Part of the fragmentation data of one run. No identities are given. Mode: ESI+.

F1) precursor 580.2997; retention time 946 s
580.2994 100
301.1420 36
302.1450 36
576.1003 2
368.2292 1
293.1606 1
303.1431 1

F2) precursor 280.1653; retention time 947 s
280.1636 100
206.0901 35
150.0273 17
149.0231 12
205.0888 7

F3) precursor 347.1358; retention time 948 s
347.1345 100
283.1541 3
151.0985 3
235.0114 2
291.0786 2
301.9405 2

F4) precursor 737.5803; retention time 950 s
737.5804 100
186.0795 3
185.0749 3
184.0694 2
446.2997 2
732.4508 2
732.1323 2
392.2598 2
732.6345 2
541.8813 2
265.8086 1
302.1456 1
714.8900 1
125.0026 1
129.9931 1
635.9318 1

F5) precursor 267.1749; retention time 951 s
267.1735 100
155.0466 23
98.9844 19
57.0707 18
234.9424 9
234.8883 8
195.1050 7
211.1100 4
249.2217 3
97.1061 1

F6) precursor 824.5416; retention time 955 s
824.5396 100
818.8555 6
820.9896 3
478.3284 3
814.8845 2
756.5487 2
813.4847 1
819.1927 1
504.3452 1
800.9868 1
809.5060 1
820.6364 1
312.0473 1
815.2695 1

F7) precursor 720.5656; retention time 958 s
720.5643 100
184.0734 6
699.7590 4
129.0688 2
178.1152 1
80.0490 1
224.2019 1
716.4100 1
201.9698 1
299.7834 1
644.6545 1
688.9796 1
715.8082 1
258.8694 1

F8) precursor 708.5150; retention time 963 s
708.5131 100
694.2097 5
683.4526 5
703.0984 5
57.0680 5
704.4412 4
677.9442 4
599.9572 3
641.0569 3
658.9227 3
699.9994 2
87.0415 2
520.8364 2
703.9110 1
573.4117 1
487.2836 1
694.0095 1
638.6414 1
699.1552 1
674.9332 1
184.0726 1
607.3923 1
439.2035 1
703.2003 1
413.8640 1
454.4828 1

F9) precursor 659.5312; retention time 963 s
659.5308 100
498.3901 16
655.6562 6
516.3964 4
497.3820 4
653.7446 4
89.0596 4
655.1663 3
628.6811 3
654.4072 2
133.0846 2
385.2714 1
657.9485 1
498.8088 1
642.5072 1
613.1523 1
382.3289 1
372.2780 1
653.9257 1

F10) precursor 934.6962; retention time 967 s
934.6939 100
663.4820 41
663.2838 1
926.0587 1

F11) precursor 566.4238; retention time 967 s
566.4234 100
295.2096 41
294.2046 36
403.9198 3
551.5646 3
558.5076 2
295.1496 2
310.1767 1

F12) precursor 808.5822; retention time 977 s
808.5818 100
805.2626 4
83.0836 3
184.0732 2
803.4858 2
469.2931 1
789.5873 1
805.9683 1
780.5577 1
382.1272 1
185.0743 1
479.1376 1

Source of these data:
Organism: Mus musculus
Instrument: 6545 Q-TOF LC/MS
Study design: Bronchoalveolar lavage fluid from mice with or without induced acute respiratory distress syndrome (ARDS) was profiled by untargeted metabolomics. ARDS mice were treated with engineered extracellular vesicles carrying IL10 or IL4, compared with LPS-only and sham groups and healthy controls.
Run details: extract: chloroform-methanol-water (1:3:1); treatment: untreated; material: bronchoalveolar lavage fluid; latitude and longitude as deposited: 40.00 N, 83.02 W; health: healthy
Title: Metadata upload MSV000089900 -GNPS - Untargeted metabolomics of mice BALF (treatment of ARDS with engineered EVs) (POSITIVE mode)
